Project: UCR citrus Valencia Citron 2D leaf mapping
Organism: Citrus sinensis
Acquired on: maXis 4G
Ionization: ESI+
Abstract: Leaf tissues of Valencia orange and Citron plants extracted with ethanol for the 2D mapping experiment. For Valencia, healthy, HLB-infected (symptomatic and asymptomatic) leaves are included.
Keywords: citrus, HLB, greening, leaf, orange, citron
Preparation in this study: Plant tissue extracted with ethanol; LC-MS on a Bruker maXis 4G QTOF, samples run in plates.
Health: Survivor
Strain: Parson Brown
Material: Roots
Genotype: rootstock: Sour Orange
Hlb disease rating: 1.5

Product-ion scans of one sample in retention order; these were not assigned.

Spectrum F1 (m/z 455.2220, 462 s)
105.072 <6>
107.087 <8>
128.062 <14>
129.071 <10>
131.048 <22>
144.998 <8>
147.082 <8>
155.061 <6>
159.080 <100>
160.079 <12>
163.152 <7>
173.097 <27>
175.115 <8>
177.053 <8>
189.053 <71>
190.057 <14>
203.070 <10>
217.087 <10>
229.085 <24>
230.093 <7>
267.110 <9>
269.112 <11>
283.135 <10>
309.146 <26>
333.104 <14>
365.085 <6>
418.133 <7>
448.865 <6>

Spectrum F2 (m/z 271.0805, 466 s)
131.050 <3>
136.931 <3>
155.082 <3>
159.042 <2>
168.047 <3>
181.066 <5>
183.082 <5>
185.087 <2>
186.059 <2>
187.039 <2>
189.056 <4>
203.824 <2>
205.977 <2>
210.068 <9>
211.073 <4>
212.069 <2>
225.096 <7>
243.053 <4>
255.065 <3>
262.031 <3>
262.073 <31>
263.081 <3>
265.033 <3>
265.066 <4>
267.325 <3>
271.082 <100>

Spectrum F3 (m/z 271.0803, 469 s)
147.038 <6>
155.087 <5>
159.021 <5>
160.047 <4>
165.070 <14>
168.042 <11>
175.035 <6>
181.066 <7>
182.067 <5>
183.079 <6>
185.051 <5>
185.083 <4>
187.086 <4>
210.071 <7>
211.071 <6>
217.089 <5>
225.093 <5>
257.077 <8>
259.022 <4>
259.094 <5>
261.061 <4>
262.074 <46>
262.273 <6>
263.071 <7>
264.036 <4>
264.071 <6>
265.064 <12>
271.079 <100>

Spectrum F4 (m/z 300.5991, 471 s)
121.061 <2>
154.840 <3>
159.041 <2>
168.051 <2>
177.056 <3>
181.062 <3>
189.050 <3>
201.164 <4>
210.067 <5>
225.093 <4>
243.106 <4>
255.076 <2>
261.100 <3>
262.076 <23>
265.040 <3>
266.942 <2>
271.080 <26>
275.015 <3>
280.087 <43>
280.292 <3>
287.089 <7>
288.083 <2>
288.969 <2>
289.090 <100>
289.303 <2>
290.080 <2>
298.097 <5>

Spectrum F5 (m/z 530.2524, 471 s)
131.048 <6>
159.045 <9>
189.054 <100>
193.089 <4>
199.040 <9>
203.069 <31>
215.072 <4>
229.086 <8>
230.045 <5>
243.096 <8>
255.101 <9>
257.085 <4>
258.073 <23>
259.080 <5>
270.076 <6>
283.129 <16>
284.138 <7>
286.069 <42>
287.080 <24>
288.081 <7>
377.102 <7>
485.150 <5>
485.195 <78>
486.200 <28>
487.197 <5>
528.073 <4>
528.166 <78>
530.256 <6>

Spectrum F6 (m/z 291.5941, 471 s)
85.065 <6>
95.084 <8>
163.156 <5>
177.052 <5>
183.081 <10>
190.969 <5>
195.053 <5>
211.077 <9>
221.064 <5>
242.073 <5>
250.930 <9>
251.075 <9>
253.053 <8>
261.841 <5>
262.078 <24>
263.087 <7>
265.059 <6>
271.079 <40>
271.784 <5>
272.091 <6>
276.087 <5>
278.118 <6>
280.088 <54>
280.255 <5>
281.093 <8>
285.041 <5>
289.088 <100>
290.093 <26>

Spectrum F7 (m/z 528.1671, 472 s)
131.052 <11>
171.040 <5>
189.054 <21>
203.072 <7>
215.051 <10>
226.071 <4>
229.083 <6>
243.105 <6>
258.071 <25>
270.073 <12>
272.053 <5>
283.131 <9>
286.070 <43>
287.081 <18>
288.084 <4>
394.063 <4>
462.962 <4>
480.276 <7>
481.179 <4>
483.173 <4>
484.780 <5>
485.197 <30>
486.207 <7>
497.288 <5>
523.641 <7>
525.186 <4>
526.275 <5>
528.167 <100>

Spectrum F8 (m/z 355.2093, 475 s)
112.991 <33>
131.000 <32>
149.010 <15>
159.031 <12>
172.029 <24>
177.043 <25>
185.134 <11>
195.054 <21>
215.060 <18>
231.053 <13>
233.070 <100>
244.141 <17>
251.080 <67>
256.087 <20>
263.149 <35>
272.152 <34>
273.158 <11>
281.162 <11>
286.175 <11>
294.166 <12>
295.171 <16>
295.240 <12>
314.180 <35>
323.187 <55>
323.687 <15>
332.189 <13>
343.698 <40>
344.202 <15>

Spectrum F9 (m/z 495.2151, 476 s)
85.064 <2>
107.083 <2>
129.069 <1>
136.935 <1>
141.061 <1>
158.114 <1>
159.037 <1>
163.151 <1>
189.167 <1>
203.084 <1>
265.006 <2>
265.083 <30>
266.085 <5>
267.073 <1>
283.089 <1>
321.094 <1>
323.686 <1>
408.180 <1>
411.273 <1>
424.295 <1>
451.179 <2>
457.227 <2>
466.265 <1>
474.319 <2>
480.186 <1>
488.353 <1>
493.166 <12>
495.215 <100>

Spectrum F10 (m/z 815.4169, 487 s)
251.067 <4>
265.084 <16>
266.087 <3>
493.162 <100>
494.166 <27>
495.171 <4>

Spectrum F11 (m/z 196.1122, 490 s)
82.074 <15>
100.990 <13>
109.063 <13>
117.067 <12>
121.103 <12>
130.999 <31>
134.926 <10>
135.019 <15>
139.046 <16>
140.034 <14>
149.007 <25>
152.037 <23>
153.945 <13>
155.081 <10>
161.039 <62>
161.135 <15>
169.986 <13>
170.039 <70>
171.045 <28>
174.970 <67>
179.046 <51>
182.049 <40>
183.056 <11>
184.046 <13>
184.973 <12>
185.032 <10>
192.985 <21>
193.058 <100>

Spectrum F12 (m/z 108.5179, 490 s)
87.005 <100>
95.012 <41>
100.017 <31>
105.013 <37>

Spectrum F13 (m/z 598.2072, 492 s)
161.135 <2>
189.044 <2>
203.030 <3>
215.056 <4>
230.043 <2>
230.080 <2>
255.063 <3>
258.075 <28>
259.081 <7>
273.066 <5>
286.031 <3>
286.070 <40>
287.076 <8>
288.043 <2>
288.089 <20>
298.063 <2>
311.124 <2>
313.143 <3>
337.112 <2>
338.105 <4>
557.327 <3>
575.325 <3>
575.349 <3>
595.244 <2>
595.403 <2>
595.840 <3>
596.186 <8>
598.208 <100>

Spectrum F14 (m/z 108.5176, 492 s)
87.006 <30>
88.003 <11>
98.016 <15>
98.511 <100>

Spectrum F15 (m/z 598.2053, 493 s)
213.058 <6>
215.058 <4>
243.099 <4>
244.064 <4>
258.077 <37>
259.083 <7>
273.065 <6>
275.210 <3>
284.058 <6>
286.071 <38>
286.176 <3>
287.081 <8>
288.086 <16>
289.092 <8>
313.139 <4>
340.112 <4>
344.116 <4>
448.036 <3>
503.265 <5>
557.320 <4>
575.336 <11>
576.331 <3>
593.335 <4>
594.352 <4>
595.268 <3>
596.185 <8>
596.250 <4>
598.207 <100>

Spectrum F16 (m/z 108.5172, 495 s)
87.002 <100>
96.010 <46>
96.081 <23>

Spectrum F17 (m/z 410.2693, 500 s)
93.069 <2>
121.028 <22>
121.101 <4>
123.048 <4>
161.131 <3>
164.071 <23>
180.020 <2>
180.065 <81>
181.069 <6>
195.055 <3>
220.167 <3>
241.047 <3>
248.129 <10>
249.120 <2>
271.098 <4>
285.047 <3>
299.076 <6>
327.108 <4>
334.851 <2>
339.230 <3>
342.210 <3>
347.144 <3>
364.145 <4>
365.156 <3>
376.132 <3>
384.659 <3>
405.125 <2>
410.268 <100>

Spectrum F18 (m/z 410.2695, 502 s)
86.024 <1>
107.049 <2>
121.028 <17>
131.083 <2>
136.076 <1>
164.069 <16>
165.075 <2>
180.065 <60>
181.068 <4>
182.069 <1>
248.125 <10>
342.198 <3>
364.140 <2>
387.127 <1>
410.268 <100>

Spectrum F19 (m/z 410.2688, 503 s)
87.021 <5>
90.976 <9>
95.083 <6>
107.056 <6>
119.091 <5>
121.028 <23>
161.126 <7>
164.072 <9>
165.060 <5>
180.063 <85>
181.075 <6>
195.052 <11>
203.069 <7>
230.071 <5>
248.112 <5>
255.076 <5>
335.048 <5>
337.858 <6>
340.828 <5>
343.034 <6>
358.665 <5>
365.349 <5>
368.879 <7>
379.120 <5>
386.092 <8>
387.094 <6>
405.114 <5>
410.269 <100>

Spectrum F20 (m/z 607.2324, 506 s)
188.039 <2>
189.055 <3>
201.056 <3>
228.076 <2>
270.084 <2>
275.130 <3>
280.093 <3>
282.088 <3>
304.101 <2>
310.901 <2>
325.178 <3>
325.260 <3>
339.118 <2>
345.068 <2>
365.134 <88>
365.244 <2>
366.137 <20>
367.141 <3>
391.236 <4>
452.786 <2>
470.848 <3>
493.450 <3>
504.044 <2>
505.052 <2>
505.166 <7>
555.266 <3>
585.879 <3>
607.230 <100>

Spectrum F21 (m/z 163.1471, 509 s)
79.054 <8>
81.071 <10>
98.990 <9>
107.087 <11>
161.034 <18>
163.150 <100>

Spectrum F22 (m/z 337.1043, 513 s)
105.070 <7>
109.103 <8>
119.087 <9>
124.990 <9>
137.128 <6>
161.098 <6>
193.034 <7>
199.055 <8>
214.033 <7>
214.235 <6>
220.042 <8>
224.840 <10>
229.034 <16>
229.084 <8>
241.085 <6>
252.992 <7>
271.027 <6>
272.239 <6>
282.031 <8>
292.038 <11>
293.166 <7>
315.723 <7>
319.961 <6>
324.106 <33>
325.106 <6>
327.110 <7>
335.105 <8>
337.104 <100>

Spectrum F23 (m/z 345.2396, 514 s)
124.087 <13>
125.056 <18>
143.068 <12>
155.075 <11>
161.126 <11>
183.059 <13>
189.054 <11>
195.047 <8>
220.056 <12>
227.141 <6>
243.155 <12>
259.104 <16>
272.156 <18>
281.069 <13>
283.135 <9>
289.128 <14>
298.880 <11>
305.673 <10>
313.380 <9>
315.887 <16>
323.157 <12>
325.303 <11>
327.226 <9>
331.210 <7>
335.092 <11>
339.033 <10>
342.788 <6>
345.238 <100>

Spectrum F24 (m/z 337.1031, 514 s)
145.101 <8>
158.072 <12>
177.041 <7>
186.032 <5>
195.058 <7>
198.882 <5>
202.167 <5>
203.180 <6>
214.919 <6>
221.909 <6>
223.152 <5>
229.082 <8>
235.088 <5>
243.067 <6>
245.151 <8>
259.059 <6>
287.091 <6>
305.083 <8>
308.915 <7>
314.246 <6>
314.827 <6>
324.103 <24>
328.882 <6>
329.882 <7>
330.918 <7>
335.105 <6>
335.160 <20>
337.102 <100>

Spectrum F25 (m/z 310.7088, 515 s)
110.977 <11>
123.115 <12>
147.033 <14>
155.037 <17>
159.034 <10>
165.039 <12>
173.049 <22>
187.077 <31>
189.054 <33>
189.156 <12>
191.057 <27>
196.135 <11>
216.119 <12>
227.182 <19>
241.158 <13>
243.098 <15>
248.145 <11>
251.065 <12>
259.154 <23>
287.695 <92>
287.875 <14>
296.696 <100>
297.198 <60>
297.704 <21>
299.201 <20>
306.714 <12>
308.114 <11>
308.204 <18>

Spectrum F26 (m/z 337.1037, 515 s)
105.068 <15>
123.117 <8>
131.048 <6>
147.115 <12>
152.042 <8>
171.084 <7>
185.125 <9>
187.080 <9>
189.051 <7>
215.016 <8>
227.175 <6>
240.039 <6>
255.145 <8>
265.191 <8>
290.132 <8>
293.999 <9>
294.912 <7>
297.072 <6>
303.048 <6>
304.701 <6>
304.914 <8>
308.911 <11>
312.902 <8>
312.933 <10>
317.207 <6>
324.105 <24>
335.162 <8>
337.103 <100>

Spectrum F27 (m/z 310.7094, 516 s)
121.100 <5>
155.036 <6>
159.039 <7>
173.054 <5>
177.043 <7>
189.053 <9>
191.060 <9>
222.126 <6>
241.070 <6>
247.958 <6>
249.174 <6>
250.153 <8>
257.116 <10>
266.050 <6>
267.171 <7>
279.075 <7>
287.699 <18>
288.082 <26>
288.191 <11>
288.690 <7>
294.251 <7>
296.698 <100>
297.083 <6>
297.199 <37>
298.696 <7>
299.206 <13>
299.720 <10>
308.207 <12>

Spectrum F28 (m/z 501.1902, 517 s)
159.119 <3>
174.061 <4>
187.036 <5>
189.054 <12>
190.063 <3>
204.103 <3>
205.049 <2>
217.052 <6>
228.084 <3>
233.081 <3>
243.101 <44>
244.101 <11>
246.101 <3>
259.096 <100>
260.095 <7>
267.103 <3>
325.150 <2>
347.102 <2>
384.132 <3>
441.368 <2>
467.993 <2>
478.129 <3>
481.365 <2>
484.159 <2>
495.507 <3>
499.237 <4>
499.370 <40>
501.190 <18>

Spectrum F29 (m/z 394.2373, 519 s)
81.065 <6>
93.065 <9>
94.068 <6>
119.085 <9>
121.026 <23>
122.059 <10>
132.051 <6>
136.037 <6>
138.053 <6>
145.070 <7>
149.123 <10>
161.131 <12>
166.048 <10>
177.042 <5>
183.112 <7>
187.076 <47>
188.080 <15>
189.097 <7>
196.089 <6>
216.136 <6>
230.086 <5>
232.097 <66>
279.113 <6>
306.190 <7>
380.372 <6>
382.035 <7>
386.869 <6>
394.237 <100>

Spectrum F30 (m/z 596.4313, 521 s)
83.049 <5>
95.084 <3>
100.077 <3>
133.097 <3>
135.109 <2>
147.116 <4>
157.100 <3>
173.129 <5>
179.109 <2>
197.126 <3>
199.125 <3>
199.150 <3>
201.160 <4>
208.109 <3>
236.109 <4>
237.160 <4>
319.236 <4>
337.111 <6>
354.128 <4>
417.319 <4>
435.319 <3>
439.320 <3>
476.360 <3>
493.327 <7>
494.329 <6>
537.394 <30>
538.397 <12>
596.430 <100>

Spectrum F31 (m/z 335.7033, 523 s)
121.026 <23>
142.123 <23>
148.124 <26>
161.128 <23>
172.062 <25>
179.095 <29>
195.056 <80>
195.106 <28>
207.211 <25>
210.027 <23>
222.021 <24>
223.075 <21>
249.050 <26>
255.133 <21>
258.255 <31>
258.908 <21>
273.322 <33>
285.888 <24>
305.193 <46>
306.182 <100>
307.667 <29>
311.708 <25>
315.089 <24>
315.115 <25>
319.291 <29>
320.259 <25>
327.881 <27>
332.820 <21>

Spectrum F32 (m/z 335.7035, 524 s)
107.088 <92>
109.102 <79>
123.116 <54>
138.099 <46>
141.025 <58>
148.122 <46>
167.037 <56>
173.131 <46>
178.056 <60>
189.054 <46>
192.998 <46>
230.909 <67>
233.067 <46>
259.238 <56>
261.877 <56>
264.975 <52>
267.209 <58>
290.288 <48>
293.680 <48>
297.180 <100>
300.100 <48>
303.250 <62>
304.057 <48>
305.086 <48>
306.164 <52>
306.184 <60>
313.667 <50>
319.293 <52>

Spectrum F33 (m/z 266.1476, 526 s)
92.050 <4>
93.070 <4>
97.091 <4>
105.068 <7>
107.081 <4>
111.120 <4>
119.088 <4>
120.044 <100>
121.018 <4>
121.048 <10>
133.099 <3>
137.046 <5>
138.057 <4>
160.112 <4>
166.048 <17>
175.101 <4>
185.074 <3>
186.095 <4>
187.075 <6>
193.077 <3>
195.056 <7>
204.104 <15>
207.100 <4>
212.146 <6>
229.984 <4>
230.114 <3>
256.760 <4>
266.144 <6>

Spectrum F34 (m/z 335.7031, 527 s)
93.069 <48>
95.084 <73>
105.073 <60>
110.105 <58>
119.080 <62>
144.007 <52>
146.996 <65>
163.154 <60>
188.998 <50>
193.015 <67>
205.023 <58>
205.098 <67>
211.085 <50>
217.087 <60>
218.119 <48>
230.118 <58>
252.135 <46>
256.131 <46>
259.095 <60>
261.902 <60>
270.156 <60>
295.096 <48>
306.157 <100>
306.691 <54>
314.171 <56>
315.668 <46>
316.169 <52>
319.195 <44>

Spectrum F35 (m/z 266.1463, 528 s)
91.058 <9>
93.069 <6>
101.060 <7>
107.065 <6>
107.082 <7>
119.084 <6>
120.044 <100>
121.030 <13>
121.048 <7>
133.100 <6>
137.048 <6>
150.054 <9>
161.132 <10>
163.019 <6>
166.051 <19>
173.131 <13>
174.892 <7>
177.042 <11>
187.076 <8>
204.094 <12>
205.109 <6>
212.144 <6>
216.106 <6>
223.842 <10>
229.936 <7>
231.156 <8>
252.930 <6>
254.020 <6>

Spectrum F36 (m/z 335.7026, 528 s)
107.082 <61>
123.081 <48>
173.129 <100>
183.087 <77>
193.099 <66>
203.053 <48>
203.189 <59>
215.060 <48>
233.076 <89>
239.048 <50>
247.233 <73>
268.138 <64>
269.056 <48>
279.152 <80>
281.196 <55>
291.965 <86>
293.685 <48>
296.151 <59>
304.064 <59>
309.904 <55>
310.876 <61>
311.670 <70>
316.034 <68>
316.181 <75>
322.007 <50>
325.687 <84>
327.684 <61>
334.119 <59>

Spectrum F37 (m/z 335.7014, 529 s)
105.066 <70>
107.086 <50>
132.080 <36>
135.092 <77>
141.031 <55>
159.112 <57>
161.134 <68>
173.074 <39>
188.093 <46>
195.050 <91>
201.162 <59>
203.134 <38>
225.164 <43>
228.131 <52>
251.048 <43>
251.101 <43>
258.002 <43>
282.223 <52>
288.891 <38>
298.126 <45>
306.169 <64>
306.687 <45>
307.179 <45>
313.886 <57>
315.687 <100>
317.251 <50>
318.925 <50>
324.169 <50>

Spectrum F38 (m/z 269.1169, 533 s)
83.083 <18>
111.115 <15>
131.048 <14>
141.022 <19>
145.144 <13>
169.054 <20>
172.953 <14>
177.040 <17>
185.052 <18>
194.087 <18>
198.072 <20>
200.057 <23>
205.016 <14>
205.089 <32>
210.076 <17>
219.087 <39>
222.072 <14>
228.066 <16>
228.090 <44>
229.099 <14>
231.049 <15>
232.088 <14>
237.097 <100>
246.095 <31>
254.123 <28>
254.825 <18>
258.111 <28>
260.111 <80>

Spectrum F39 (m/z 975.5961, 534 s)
145.098 <8>
175.079 <6>
251.912 <6>
289.078 <7>
329.056 <7>
352.877 <6>
381.208 <7>
382.208 <11>
382.278 <6>
403.182 <24>
404.186 <5>
452.298 <7>
478.997 <5>
493.325 <12>
494.329 <9>
509.255 <10>
558.331 <5>
595.398 <100>
595.548 <6>
596.403 <55>
611.364 <7>
615.220 <6>
649.364 <7>
691.620 <6>
692.145 <6>
826.352 <7>
943.667 <6>
975.598 <9>

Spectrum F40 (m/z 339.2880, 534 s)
107.085 <9>
123.113 <9>
161.123 <9>
165.070 <11>
175.144 <8>
193.161 <11>
193.949 <10>
208.877 <12>
209.138 <11>
214.903 <12>
215.964 <9>
239.941 <9>
245.048 <21>
265.143 <9>
276.039 <9>
300.088 <10>
301.914 <9>
309.385 <10>
311.155 <10>
313.385 <10>
314.965 <12>
315.107 <24>
321.256 <12>
332.981 <9>
337.104 <97>
337.198 <14>
337.238 <17>
339.288 <100>

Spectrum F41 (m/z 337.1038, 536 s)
107.050 <5>
107.082 <8>
109.098 <7>
163.156 <5>
167.182 <5>
179.181 <6>
188.924 <5>
191.037 <6>
213.043 <6>
217.119 <5>
228.913 <5>
230.928 <5>
258.005 <5>
258.877 <5>
259.075 <8>
272.927 <7>
276.924 <12>
286.890 <7>
289.081 <9>
293.121 <5>
302.101 <6>
305.972 <5>
311.847 <8>
313.203 <6>
313.886 <5>
317.172 <6>
320.855 <5>
337.103 <100>

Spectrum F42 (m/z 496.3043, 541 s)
85.065 <14>
86.065 <4>
91.057 <3>
121.029 <5>
133.027 <3>
145.061 <7>
162.100 <3>
163.146 <4>
166.051 <11>
169.122 <38>
170.122 <6>
187.074 <12>
206.151 <4>
209.995 <3>
232.092 <5>
232.932 <3>
243.871 <4>
252.189 <4>
267.091 <4>
328.193 <5>
334.171 <4>
369.981 <3>
384.729 <3>
409.123 <3>
424.175 <4>
471.827 <3>
494.287 <6>
496.303 <100>

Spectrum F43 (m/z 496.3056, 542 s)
85.066 <23>
119.084 <5>
121.026 <8>
121.133 <4>
133.055 <4>
135.114 <3>
146.098 <4>
161.130 <5>
163.146 <7>
166.052 <11>
169.122 <44>
170.120 <6>
173.130 <5>
185.995 <4>
229.087 <9>
230.084 <4>
232.098 <11>
245.079 <4>
255.064 <5>
265.075 <5>
329.189 <6>
329.898 <4>
334.163 <8>
405.278 <3>
416.157 <5>
418.148 <4>
446.990 <3>
496.305 <100>

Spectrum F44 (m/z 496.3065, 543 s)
85.065 <13>
93.069 <7>
151.076 <6>
161.115 <7>
163.146 <7>
166.049 <18>
167.097 <7>
169.122 <36>
174.026 <7>
181.090 <8>
187.074 <7>
232.097 <8>
249.186 <7>
252.174 <11>
255.065 <7>
257.082 <16>
267.098 <18>
270.123 <7>
313.142 <17>
318.914 <8>
329.127 <7>
343.754 <6>
376.312 <7>
420.160 <7>
430.832 <6>
439.856 <6>
485.226 <8>
496.308 <100>

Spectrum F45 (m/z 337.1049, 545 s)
91.057 <14>
97.069 <13>
114.957 <8>
139.018 <12>
145.102 <11>
180.097 <6>
210.196 <8>
219.170 <6>
220.076 <6>
229.040 <7>
237.883 <7>
266.036 <6>
295.142 <10>
300.925 <9>
306.679 <10>
307.030 <8>
307.885 <8>
309.905 <7>
312.925 <6>
323.108 <12>
323.367 <6>
326.102 <11>
329.146 <8>
330.921 <6>
334.910 <8>
335.033 <7>
335.250 <7>
337.107 <100>

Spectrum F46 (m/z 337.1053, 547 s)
107.085 <12>
121.103 <10>
139.016 <10>
157.028 <9>
161.137 <12>
195.056 <13>
201.136 <15>
228.977 <12>
229.084 <19>
251.038 <12>
254.879 <7>
254.960 <11>
255.138 <9>
268.951 <11>
271.971 <12>
280.013 <13>
296.160 <14>
302.022 <18>
305.082 <10>
306.214 <19>
312.118 <10>
313.200 <9>
315.109 <10>
321.255 <10>
330.919 <9>
332.020 <9>
332.212 <8>
337.107 <100>

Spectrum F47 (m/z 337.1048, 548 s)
97.103 <48>
97.994 <46>
116.986 <72>
161.182 <74>
165.070 <65>
195.055 <74>
200.042 <39>
203.180 <70>
213.089 <54>
214.091 <46>
223.932 <54>
245.118 <37>
249.294 <57>
250.932 <43>
261.031 <54>
286.844 <63>
287.978 <41>
296.855 <54>
300.045 <46>
301.071 <43>
301.100 <57>
307.179 <100>
310.910 <52>
312.227 <48>
312.919 <57>
315.162 <37>
317.805 <41>
330.225 <74>

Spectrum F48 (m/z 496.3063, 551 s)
85.065 <7>
93.071 <1>
105.069 <1>
121.028 <9>
121.103 <2>
150.061 <2>
160.085 <1>
161.095 <1>
161.132 <5>
164.877 <1>
166.049 <3>
169.122 <31>
170.125 <5>
187.076 <4>
192.950 <1>
250.161 <2>
252.174 <3>
272.083 <1>
289.173 <1>
310.179 <1>
310.889 <1>
328.187 <2>
334.169 <2>
372.854 <1>
423.515 <1>
430.910 <1>
494.354 <1>
496.306 <100>

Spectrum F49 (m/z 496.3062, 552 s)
81.068 <1>
85.064 <16>
95.091 <1>
106.076 <1>
119.085 <3>
121.028 <5>
133.099 <1>
135.117 <2>
150.054 <1>
161.096 <1>
161.131 <4>
163.144 <2>
166.051 <3>
167.051 <2>
168.083 <1>
169.122 <33>
170.125 <1>
187.071 <2>
206.153 <2>
232.098 <1>
252.176 <4>
267.101 <1>
295.167 <1>
328.194 <2>
334.167 <5>
335.172 <2>
450.518 <1>
496.306 <100>

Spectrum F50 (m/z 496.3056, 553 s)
85.065 <10>
93.069 <1>
107.083 <1>
121.028 <3>
121.101 <1>
122.061 <1>
143.093 <1>
161.133 <2>
163.146 <3>
166.049 <8>
169.066 <1>
169.096 <1>
169.122 <31>
170.125 <2>
171.077 <1>
171.131 <1>
206.155 <1>
232.095 <2>
252.176 <5>
253.177 <2>
289.137 <1>
328.195 <1>
334.162 <4>
428.836 <1>
430.864 <1>
447.380 <1>
478.306 <1>
496.305 <100>

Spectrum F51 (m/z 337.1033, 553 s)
151.152 <20>
171.033 <12>
175.869 <10>
193.064 <19>
199.101 <10>
205.043 <12>
212.142 <12>
219.173 <11>
265.198 <10>
266.053 <11>
267.927 <11>
276.178 <11>
278.885 <10>
281.100 <13>
285.959 <11>
289.010 <10>
300.915 <12>
304.086 <11>
310.918 <12>
312.376 <11>
312.890 <13>
314.324 <13>
314.370 <13>
315.788 <12>
320.877 <14>
335.173 <11>
335.268 <10>
337.100 <100>
